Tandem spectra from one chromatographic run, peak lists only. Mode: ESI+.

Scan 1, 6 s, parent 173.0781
173.076 100
155.082 11
154.976 51
113.953 77
71.939 2
69.961 11

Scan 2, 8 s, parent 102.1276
102.125 100
74.094 4
72.081 2
60.082 10
60.045 77
58.066 4

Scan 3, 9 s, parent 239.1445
222.150 10
221.155 25
211.145 19
197.143 14
197.091 36
180.976 17
179.081 17
169.098 17
163.075 100
154.084 60
133.086 37
127.083 11
127.048 31
110.024 36
105.035 38
98.976 22
84.083 13
77.042 20

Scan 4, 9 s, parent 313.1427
313.143 77
206.991 8
205.084 49
192.980 8
149.024 97
128.950 9
91.054 100
65.041 11
59.060 4

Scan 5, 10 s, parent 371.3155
371.319 71
311.104 9
270.170 9
266.993 4
244.971 8
179.003 7
129.058 6
128.952 6
88.115 5
59.064 100

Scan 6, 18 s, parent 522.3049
522.310 8
516.630 100
510.943 39
478.039 15
133.084 27
131.069 8
103.032 3
89.059 3

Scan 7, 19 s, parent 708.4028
703.083 54
702.750 100
699.895 46
697.420 17
697.075 60
691.733 11
691.397 31
463.250 10
419.226 13
375.203 10
371.225 17
327.202 14
287.148 9
283.175 23
239.148 16
177.111 21
133.086 51
89.061 24

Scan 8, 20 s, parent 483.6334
478.279 24
477.942 100
472.267 93
466.254 19
459.265 26
415.234 25
371.214 17
327.189 20
287.130 15
283.166 18
239.140 17
221.133 13
219.116 12
195.119 16
177.107 32
133.082 57
89.058 40
87.041 12

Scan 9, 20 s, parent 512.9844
512.985 100
507.310 74
503.310 11
501.973 15
496.301 6
495.961 24
459.272 11
419.228 6
415.255 13
371.222 8
327.209 7
287.147 7
243.121 5
239.150 6
221.138 7
177.112 16
133.086 31
89.061 17

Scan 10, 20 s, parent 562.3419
562.342 100
553.828 74
545.317 47
463.259 3
459.279 2
415.252 3
371.225 4
331.172 4
327.201 3
287.151 4
283.175 5
243.124 3
239.149 5
195.123 3
177.112 7
133.086 13
89.062 8
87.044 2

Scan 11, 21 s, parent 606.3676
606.369 100
598.353 2
597.855 70
589.342 32
567.329 2
455.238 2
419.229 2
415.257 2
371.226 4
331.176 3
327.201 3
283.174 3
239.149 4
199.098 2
195.122 2
177.112 5
133.086 9
89.061 6

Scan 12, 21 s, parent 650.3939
650.396 100
641.884 49
633.366 25
283.170 4
177.111 3
133.087 6
89.061 4

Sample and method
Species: Homo sapiens
Dose: 1 uM
Time: 7 days
Material: white adipose tissue
Method: positive ion mode
Project: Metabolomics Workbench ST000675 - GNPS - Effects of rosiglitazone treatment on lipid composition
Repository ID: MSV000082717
